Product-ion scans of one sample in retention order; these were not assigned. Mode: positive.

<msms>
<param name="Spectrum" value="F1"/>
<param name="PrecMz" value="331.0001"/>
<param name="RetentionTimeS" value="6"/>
<x>80.974 88.112 98.984 100.988 149.017 149.024 150.021 150.039 154.931 174.987 176.988 206.089 210.973 229.923 253.000 254.989 271.937 314.142 331.001</x>
<relInt>6 2 100 15 8 3 5 8 9 15 85 39 7 14 45 35 8 36 83</relInt>
</msms>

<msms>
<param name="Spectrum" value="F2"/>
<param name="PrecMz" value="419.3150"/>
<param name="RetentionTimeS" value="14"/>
<x>57.071 71.084 85.099 88.105 127.140 149.015 150.889 192.932 256.956 256.985 275.153 293.162 298.936 298.976 358.939 358.959 358.973</x>
<relInt>10 12 4 4 8 100 7 8 11 12 20 12 28 3 4 6 6</relInt>
</msms>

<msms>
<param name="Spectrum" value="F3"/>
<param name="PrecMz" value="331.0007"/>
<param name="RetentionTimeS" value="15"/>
<x>65.036 91.054 92.058 98.985 149.022 150.027 174.988 176.990 205.087 206.088 208.919 212.200 252.998 254.984 255.000 270.961 287.004 287.035 314.154 314.163 331.003</x>
<relInt>4 20 22 100 40 45 17 77 6 4 11 4 18 8 31 9 9 9 23 9 59</relInt>
</msms>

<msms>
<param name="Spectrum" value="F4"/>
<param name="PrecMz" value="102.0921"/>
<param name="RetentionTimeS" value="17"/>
<x>60.045 60.081 102.088</x>
<relInt>100 8 77</relInt>
</msms>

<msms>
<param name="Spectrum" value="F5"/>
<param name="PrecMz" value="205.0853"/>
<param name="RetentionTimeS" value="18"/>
<x>63.926 77.055 84.014 85.001 103.006 104.994 118.932 145.014 145.057 149.017 169.967 170.087 188.099 202.959</x>
<relInt>5 54 6 44 26 7 30 65 100 58 18 27 84 39</relInt>
</msms>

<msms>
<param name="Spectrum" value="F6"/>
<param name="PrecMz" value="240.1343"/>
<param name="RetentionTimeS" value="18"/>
<x>84.081 85.041 98.959 105.070 127.086 139.063 149.021 155.114 157.103 162.093 177.053 180.982 198.084 198.094 198.124 240.134</x>
<relInt>2 29 1 3 55 3 6 1 1 2 2 1 4 3 4 100</relInt>
</msms>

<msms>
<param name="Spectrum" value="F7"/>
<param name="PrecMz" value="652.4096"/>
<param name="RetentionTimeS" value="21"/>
<x>112.896 114.892 133.085 136.940 177.111 207.988 234.915 260.759 262.754 284.802 292.875 308.847 338.685 358.736 456.714 456.880 472.578 472.850 554.689 554.857 635.385 652.408</x>
<relInt>5 2 4 2 3 2 2 5 2 5 8 5 2 6 8 3 2 2 13 5 22 100</relInt>
</msms>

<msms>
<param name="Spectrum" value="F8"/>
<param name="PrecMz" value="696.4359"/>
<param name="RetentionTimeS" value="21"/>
<x>112.895 136.939 234.915 262.758 268.832 270.827 286.800 292.876 294.872 308.848 336.688 360.738 418.693 442.741 500.694 516.673 524.739 540.715 598.671 598.870 679.411 696.437</x>
<relInt>10 6 6 7 12 10 6 15 10 8 6 7 8 8 14 15 10 13 19 7 20 100</relInt>
</msms>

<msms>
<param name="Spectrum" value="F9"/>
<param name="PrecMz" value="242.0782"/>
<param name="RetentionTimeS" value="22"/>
<x>112.895 114.893 183.002 186.816 188.811 188.828 242.077</x>
<relInt>15 22 36 5 5 16 100</relInt>
</msms>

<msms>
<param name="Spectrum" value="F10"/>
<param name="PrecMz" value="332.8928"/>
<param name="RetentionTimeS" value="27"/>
<x>136.939 176.878 234.916 332.891</x>
<relInt>100 3 91 25</relInt>
</msms>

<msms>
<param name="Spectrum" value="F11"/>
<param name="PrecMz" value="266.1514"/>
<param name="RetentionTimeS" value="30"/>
<x>101.057 107.093 133.063 135.077 141.063 206.112 238.159 249.099 249.118 249.163 249.193 266.149</x>
<relInt>1 3 7 5 2 1 4 9 13 11 3 100</relInt>
</msms>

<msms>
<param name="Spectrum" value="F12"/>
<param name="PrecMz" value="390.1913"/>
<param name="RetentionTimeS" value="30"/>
<x>105.069 106.068 106.074 121.063 123.065 237.112 289.102 355.245 355.290 373.189 373.313 390.188</x>
<relInt>12 5 17 10 3 2 19 10 5 3 5 100</relInt>
</msms>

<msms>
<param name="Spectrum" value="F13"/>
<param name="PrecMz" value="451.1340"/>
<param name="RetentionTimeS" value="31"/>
<x>112.899 114.894 147.016 156.071 165.028 175.013 176.870 257.059 275.067 303.027 331.130 352.913 387.191 390.905 395.099 415.170 433.162 434.206 451.138</x>
<relInt>1 1 2 3 1 1 1 2 3 7 8 4 6 1 7 2 9 11 100</relInt>
</msms>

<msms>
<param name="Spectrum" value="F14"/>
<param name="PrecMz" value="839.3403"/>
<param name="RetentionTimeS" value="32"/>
<x>425.135 453.167 839.339</x>
<relInt>31 100 15</relInt>
</msms>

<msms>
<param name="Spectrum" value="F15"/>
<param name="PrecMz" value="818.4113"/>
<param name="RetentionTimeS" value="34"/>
<x>105.070 119.085 135.078 281.138 387.177 397.200 404.205 415.211 432.237 818.409</x>
<relInt>2 13 4 6 28 2 19 100 60 45</relInt>
</msms>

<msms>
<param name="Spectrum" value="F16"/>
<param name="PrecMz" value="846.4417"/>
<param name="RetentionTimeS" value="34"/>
<x>119.085 135.080 281.138 397.199 415.210 432.237 846.440</x>
<relInt>11 3 6 2 100 48 26</relInt>
</msms>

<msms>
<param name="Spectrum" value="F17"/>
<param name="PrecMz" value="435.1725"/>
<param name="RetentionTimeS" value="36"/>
<x>107.086 108.089 119.086 120.089 121.092 135.079 135.090 136.085 137.085 138.087 165.029 183.041 228.999 282.142 283.142 284.144 416.904 417.151 417.213 418.218 435.172</x>
<relInt>3 2 25 23 7 5 2 8 5 3 4 6 11 4 5 4 2 2 3 100 27</relInt>
</msms>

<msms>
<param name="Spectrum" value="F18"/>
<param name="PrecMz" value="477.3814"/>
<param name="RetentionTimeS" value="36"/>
<x>102.128 120.086 314.241 378.274 460.290 477.379</x>
<relInt>30 1 2 9 9 100</relInt>
</msms>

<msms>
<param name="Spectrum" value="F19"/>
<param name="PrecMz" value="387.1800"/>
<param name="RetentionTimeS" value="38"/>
<x>77.042 79.055 83.049 93.070 103.054 105.070 119.050 121.065 147.067 175.016 231.079 267.122 275.069 281.104 331.129 387.183</x>
<relInt>2 2 1 2 1 68 3 8 3 13 2 4 4 2 31 100</relInt>
</msms>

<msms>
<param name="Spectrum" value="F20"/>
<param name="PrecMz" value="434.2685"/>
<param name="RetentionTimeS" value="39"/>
<x>107.086 119.086 120.089 121.092 135.080 136.084 137.086 281.136 282.141 283.144 399.206 416.217 417.218</x>
<relInt>3 36 23 6 14 9 4 2 4 6 2 3 100</relInt>
</msms>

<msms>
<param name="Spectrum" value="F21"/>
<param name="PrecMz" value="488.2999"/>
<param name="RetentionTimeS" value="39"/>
<x>74.097 102.129 105.068 119.083 120.094 135.080 331.127 387.180 415.213 486.740 488.300</x>
<relInt>17 1 1 4 1 2 3 12 9 1 100</relInt>
</msms>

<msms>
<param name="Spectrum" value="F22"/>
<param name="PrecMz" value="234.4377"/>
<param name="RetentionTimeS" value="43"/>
<x>55.058 58.070 83.053 86.097 88.022 111.045 113.099 113.952 155.067 155.078 173.080 192.110 199.132 199.167 217.108 217.203</x>
<relInt>8 11 4 64 7 10 2 6 10 4 23 5 3 6 100 3</relInt>
</msms>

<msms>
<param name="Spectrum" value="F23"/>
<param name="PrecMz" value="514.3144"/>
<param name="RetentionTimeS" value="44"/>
<x>83.087 100.113 119.086 135.080 281.139 415.212 454.162 512.680 514.317</x>
<relInt>1 16 8 2 1 16 2 1 100</relInt>
</msms>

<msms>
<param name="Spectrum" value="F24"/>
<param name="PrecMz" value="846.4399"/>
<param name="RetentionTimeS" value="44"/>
<x>119.086 135.080 281.138 415.212 432.238 846.441</x>
<relInt>10 2 6 100 43 27</relInt>
</msms>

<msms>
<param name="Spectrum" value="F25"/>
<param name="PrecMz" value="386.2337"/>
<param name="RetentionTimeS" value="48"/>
<x>83.050 175.015 227.047 257.058 313.120 369.182</x>
<relInt>7 5 3 10 94 100</relInt>
</msms>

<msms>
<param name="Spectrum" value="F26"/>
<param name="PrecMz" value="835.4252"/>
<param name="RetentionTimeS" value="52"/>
<x>287.154 420.218 421.218 437.192 835.417</x>
<relInt>3 3 100 33 58</relInt>
</msms>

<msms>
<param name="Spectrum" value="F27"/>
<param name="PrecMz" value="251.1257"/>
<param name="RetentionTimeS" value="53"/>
<x>79.055 105.071 121.029 130.934 133.065 149.024 167.053 177.056</x>
<relInt>3 18 7 3 100 53 2 10</relInt>
</msms>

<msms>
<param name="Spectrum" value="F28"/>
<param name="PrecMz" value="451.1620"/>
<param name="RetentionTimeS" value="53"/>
<x>98.986 119.086 120.095 147.021 165.030 175.015 227.047 275.063 313.117 321.031 321.924 331.129 331.159 339.039 377.084 377.102 387.189 395.103 433.152 433.887 434.194 451.165</x>
<relInt>2 3 2 3 3 5 3 3 2 2 2 17 3 5 3 3 6 27 8 12 5 100</relInt>
</msms>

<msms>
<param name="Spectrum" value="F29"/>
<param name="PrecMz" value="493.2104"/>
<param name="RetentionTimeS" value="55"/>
<x>88.114 147.020 165.033 208.961 210.956 231.080 275.067 331.124 331.142 339.034 377.090 387.193 395.104 420.237 432.871 433.151 433.162 449.157 451.165 476.292 476.305 493.216</x>
<relInt>5 4 5 6 4 5 7 20 14 12 17 15 46 4 7 13 7 4 100 5 6 86</relInt>
</msms>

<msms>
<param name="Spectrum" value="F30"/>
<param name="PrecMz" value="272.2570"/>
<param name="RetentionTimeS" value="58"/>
<x>57.071 70.068 72.084 95.086 100.078 107.082 169.908 181.164 219.206 254.249 255.160 255.230 272.257</x>
<relInt>1 1 1 1 20 1 1 1 1 11 1 1 100</relInt>
</msms>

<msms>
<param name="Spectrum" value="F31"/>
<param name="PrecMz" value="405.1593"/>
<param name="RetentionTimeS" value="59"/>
<x>106.071 119.030 122.069 133.067 175.017 238.924 256.967 285.012 293.031 349.093 349.103 388.190 405.159</x>
<relInt>2 2 2 4 28 13 6 9 9 46 40 36 100</relInt>
</msms>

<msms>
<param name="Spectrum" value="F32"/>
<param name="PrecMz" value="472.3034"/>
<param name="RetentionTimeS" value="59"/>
<x>88.114 95.048 102.131 119.085 153.088 227.099 412.094 412.243 437.230 455.326 472.306</x>
<relInt>51 1 6 3 6 4 12 12 6 9 100</relInt>
</msms>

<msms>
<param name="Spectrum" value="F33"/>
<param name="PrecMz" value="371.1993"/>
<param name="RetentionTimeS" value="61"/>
<x>59.064 59.075 111.038 119.082 129.051 157.101 173.128 175.014 185.134 259.071 268.265 310.952 315.142 371.201</x>
<relInt>32 6 5 11 4 26 8 28 23 17 100 5 50 86</relInt>
</msms>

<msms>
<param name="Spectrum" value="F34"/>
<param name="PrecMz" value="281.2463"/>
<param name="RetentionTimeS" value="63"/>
<x>79.056 84.081 85.038 88.115 98.977 100.968 100.976 109.099 133.065 135.078 149.025 150.028 151.028 151.111 152.910 159.995 161.034 165.125 194.926 196.144 220.921 263.222</x>
<relInt>4 8 60 9 30 14 7 10 40 27 23 100 40 17 6 23 29 12 6 13 21 15</relInt>
</msms>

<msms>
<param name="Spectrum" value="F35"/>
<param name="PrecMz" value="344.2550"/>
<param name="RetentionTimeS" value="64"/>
<x>98.985 142.074 145.104 152.059 153.069 157.101 174.990 185.129 197.130 215.026 228.092 250.999 251.043 251.051 309.224 326.247 327.009 327.078 327.226 327.247</x>
<relInt>27 4 3 4 5 21 16 2 3 8 2 20 4 2 23 7 41 100 3 4</relInt>
</msms>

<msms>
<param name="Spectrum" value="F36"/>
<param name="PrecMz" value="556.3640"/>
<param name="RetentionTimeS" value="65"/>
<x>83.089 88.117 100.110 119.086 133.082 133.098 135.077 161.130 173.144 227.197 261.127 263.134 327.194 327.209 371.219 437.219 457.252 457.276 496.170 496.295 521.308 556.360</x>
<relInt>2 2 12 7 4 3 1 10 1 3 1 3 1 1 6 4 4 4 14 19 5 100</relInt>
</msms>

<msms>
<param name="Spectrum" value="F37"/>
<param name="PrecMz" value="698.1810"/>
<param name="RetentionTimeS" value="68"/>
<x>498.150 521.136 594.173 638.158 656.169 698.176</x>
<relInt>2 13 15 100 7 53</relInt>
</msms>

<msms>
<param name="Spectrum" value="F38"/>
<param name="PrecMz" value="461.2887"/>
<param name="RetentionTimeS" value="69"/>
<x>119.083 120.088 120.094 133.061 134.070 135.080 136.079 159.079 249.111 281.131 282.141 310.168 356.966 378.958 415.214 416.211 416.225 420.181 420.196 426.234 444.245 461.285</x>
<relInt>6 2 3 8 4 1 2 1 3 1 3 3 3 2 3 8 8 14 15 2 8 100</relInt>
</msms>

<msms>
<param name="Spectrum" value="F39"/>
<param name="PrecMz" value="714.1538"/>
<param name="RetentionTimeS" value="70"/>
<x>595.102 610.131 610.157 616.175 654.124 670.156 672.139 714.149</x>
<relInt>2 10 6 3 100 2 8 75</relInt>
</msms>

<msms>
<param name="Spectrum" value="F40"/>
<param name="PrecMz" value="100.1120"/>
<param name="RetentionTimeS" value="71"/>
<x>53.043 55.057 58.069 83.087 100.114</x>
<relInt>6 91 5 100 72</relInt>
</msms>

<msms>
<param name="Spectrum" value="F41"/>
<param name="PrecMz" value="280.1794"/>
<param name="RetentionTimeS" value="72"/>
<x>57.072 98.976 99.980 121.027 122.031 149.023 150.026 158.997 159.030 159.999 160.036 201.045 202.051 205.087 206.092 220.055 238.155 263.153</x>
<relInt>3 9 3 7 5 87 100 6 5 3 6 4 5 6 13 2 2 3</relInt>
</msms>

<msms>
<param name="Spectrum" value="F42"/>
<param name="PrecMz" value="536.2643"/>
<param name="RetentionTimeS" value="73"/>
<x>102.126 105.069 105.076 133.065 279.128 281.050 326.965 337.018 393.077 393.098 399.182 413.146 421.155 449.146 519.229 519.267 536.261 536.272</x>
<relInt>4 7 6 7 22 44 24 6 30 23 21 5 7 60 100 16 34 16</relInt>
</msms>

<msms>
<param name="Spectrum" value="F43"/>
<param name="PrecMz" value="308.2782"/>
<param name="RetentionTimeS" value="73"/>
<x>57.074 71.086 85.102 88.113 89.060 128.065 133.087 133.099 146.916 151.096 153.077 266.173 291.254 308.276</x>
<relInt>9 11 7 3 21 3 5 6 2 18 4 5 100 23</relInt>
</msms>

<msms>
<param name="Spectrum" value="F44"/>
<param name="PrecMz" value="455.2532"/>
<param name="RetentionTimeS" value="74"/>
<x>59.062 119.079 119.086 127.116 214.956 337.190 395.175 455.247</x>
<relInt>43 2 14 3 3 2 5 100</relInt>
</msms>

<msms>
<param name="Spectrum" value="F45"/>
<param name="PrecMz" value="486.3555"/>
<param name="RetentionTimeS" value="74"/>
<x>88.114 314.280 337.170 387.163 399.264 401.163 427.204 486.359</x>
<relInt>72 2 10 3 11 3 9 100</relInt>
</msms>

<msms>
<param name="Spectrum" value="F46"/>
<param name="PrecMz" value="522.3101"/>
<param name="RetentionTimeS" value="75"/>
<x>98.977 167.974 182.996 184.073 185.074 319.191 361.195 403.223 449.257 462.158 463.234 505.233 505.303 522.314</x>
<relInt>3 2 9 19 9 67 3 3 2 2 40 7 8 100</relInt>
</msms>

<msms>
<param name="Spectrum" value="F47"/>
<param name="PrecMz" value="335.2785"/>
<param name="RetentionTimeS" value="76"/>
<x>85.056 85.100 89.057 98.979 133.089 149.023 149.029 256.960 335.277</x>
<relInt>5 5 11 6 7 18 11 35 100</relInt>
</msms>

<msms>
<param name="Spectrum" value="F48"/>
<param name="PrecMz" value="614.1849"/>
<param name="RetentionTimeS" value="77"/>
<x>133.084 227.202 496.157 541.178 555.162 597.415 597.448 612.209 614.181</x>
<relInt>1 11 3 1 11 2 1 2 100</relInt>
</msms>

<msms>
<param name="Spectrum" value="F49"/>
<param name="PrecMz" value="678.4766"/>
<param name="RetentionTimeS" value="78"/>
<x>133.086 273.223 291.231 559.161 616.174 617.187 618.175 661.437 661.470 678.473</x>
<relInt>2 2 3 2 2 17 100 8 6 90</relInt>
</msms>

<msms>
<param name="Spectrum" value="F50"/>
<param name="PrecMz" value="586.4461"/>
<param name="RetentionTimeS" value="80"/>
<x>89.059 102.132 133.085 162.956 177.109 221.145 287.248 331.278 365.256 371.223 415.253 466.245 474.311 487.174 525.398 526.218 527.192 527.214 527.251 569.402 569.436 586.452</x>
<relInt>2 1 9 2 5 1 1 1 1 2 28 1 1 1 1 2 2 19 3 5 4 100</relInt>
</msms>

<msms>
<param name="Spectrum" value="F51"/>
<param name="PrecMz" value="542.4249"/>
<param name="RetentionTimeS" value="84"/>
<x>83.088 85.099 88.111 89.061 100.114 100.132 133.063 133.087 231.098 243.229 249.111 249.121 353.215 371.223 437.262 482.338 525.387 542.422</x>
<relInt>1 3 4 4 2 4 3 12 6 4 3 4 7 17 4 17 24 100</relInt>
</msms>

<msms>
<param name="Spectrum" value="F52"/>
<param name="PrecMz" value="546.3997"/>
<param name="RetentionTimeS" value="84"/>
<x>89.061 133.085 165.086 177.104 184.073 184.090 209.118 247.208 291.229 291.243 335.253 335.272 403.239 425.140 426.151 426.176 426.197 486.260 529.275 529.369 529.384 546.401</x>
<relInt>2 4 2 2 6 2 3 4 4 2 1 3 8 1 6 2 1 2 1 21 11 100</relInt>
</msms>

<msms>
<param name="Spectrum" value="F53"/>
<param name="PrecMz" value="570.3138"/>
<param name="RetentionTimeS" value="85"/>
<x>86.098 100.109 119.087 146.982 184.066 184.077 227.202 365.271 383.143 387.261 425.150 443.262 465.239 465.267 466.139 510.123 510.165 511.239 511.268 524.300 553.440 570.318</x>
<relInt>1 1 1 7 1 2 2 3 2 3 2 2 8 2 2 10 2 19 10 1 1 100</relInt>
</msms>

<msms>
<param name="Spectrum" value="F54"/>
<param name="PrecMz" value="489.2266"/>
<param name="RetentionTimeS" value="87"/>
<x>59.064 105.070 119.050 120.091 249.111 341.127 369.161 369.181 369.190 383.149 391.335 392.342 409.382 429.143 489.228</x>
<relInt>12 26 4 2 9 1 15 3 7 5 3 8 9 17 100</relInt>
</msms>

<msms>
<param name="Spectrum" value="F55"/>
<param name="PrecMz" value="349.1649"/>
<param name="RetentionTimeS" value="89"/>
<x>98.988 149.025 174.993 253.995 267.161 267.178 286.931 289.154 349.165</x>
<relInt>3 3 14 17 15 4 18 18 100</relInt>
</msms>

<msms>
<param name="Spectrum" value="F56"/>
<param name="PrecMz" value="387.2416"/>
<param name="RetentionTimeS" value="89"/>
<x>267.164 285.175 285.198 327.076 327.186 370.142 370.205 387.237</x>
<relInt>100 3 3 13 29 2 3 3</relInt>
</msms>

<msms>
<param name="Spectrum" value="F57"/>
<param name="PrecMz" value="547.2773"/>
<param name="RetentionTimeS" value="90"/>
<x>59.061 59.071 89.062 119.083 133.089 134.088 166.095 177.112 383.141 401.155 404.227 404.239 425.136 425.188 427.138 427.163 445.148 487.149 487.193 530.374 547.272</x>
<relInt>5 5 3 18 5 3 3 12 100 9 7 2 5 13 24 7 7 10 5 29 97</relInt>
</msms>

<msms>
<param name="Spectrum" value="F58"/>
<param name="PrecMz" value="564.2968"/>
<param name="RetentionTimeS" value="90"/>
<x>91.052 119.087 129.057 133.064 135.075 279.120 340.113 413.197 504.131 547.223 547.257 547.277 547.334 564.294</x>
<relInt>4 67 6 22 4 8 3 30 6 7 100 79 8 70</relInt>
</msms>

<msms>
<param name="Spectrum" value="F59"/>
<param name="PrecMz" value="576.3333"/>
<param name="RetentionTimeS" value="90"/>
<x>88.114 88.124 184.072 283.170 479.391 496.409 496.430 500.233 576.339</x>
<relInt>21 10 3 10 28 18 27 4 100</relInt>
</msms>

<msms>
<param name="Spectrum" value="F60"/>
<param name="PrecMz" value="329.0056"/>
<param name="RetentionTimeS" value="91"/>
<x>80.974 98.985 174.995 176.991 250.995 251.008 253.000 269.038 329.007</x>
<relInt>11 100 8 21 5 5 51 10 76</relInt>
</msms>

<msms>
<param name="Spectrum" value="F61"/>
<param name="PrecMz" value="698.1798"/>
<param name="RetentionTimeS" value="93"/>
<x>521.136 579.144 594.166 636.137 638.156 656.143 656.168 698.177</x>
<relInt>13 3 21 2 100 2 3 53</relInt>
</msms>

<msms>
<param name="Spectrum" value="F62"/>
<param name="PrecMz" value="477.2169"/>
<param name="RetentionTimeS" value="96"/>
<x>82.991 117.011 147.019 165.031 183.040 229.002 254.889 361.090 370.116 379.078 379.098 379.112 417.157 435.134 435.170 435.211 477.215</x>
<relInt>4 7 4 17 31 65 2 2 3 6 3 17 3 2 100 4 54</relInt>
</msms>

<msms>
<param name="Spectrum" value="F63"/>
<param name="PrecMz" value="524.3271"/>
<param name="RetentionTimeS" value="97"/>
<x>98.977 182.994 184.073 321.211 327.196 363.220 405.224 421.260 464.132 465.251 465.300 483.161 524.326</x>
<relInt>2 5 10 33 2 4 1 2 1 31 1 3 100</relInt>
</msms>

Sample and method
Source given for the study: Homo sapiens
Title: Metabolomics Workbench ST000708 - GNPS - Metabolic effects of weight reduction of very low energy diet vs dietary counseling
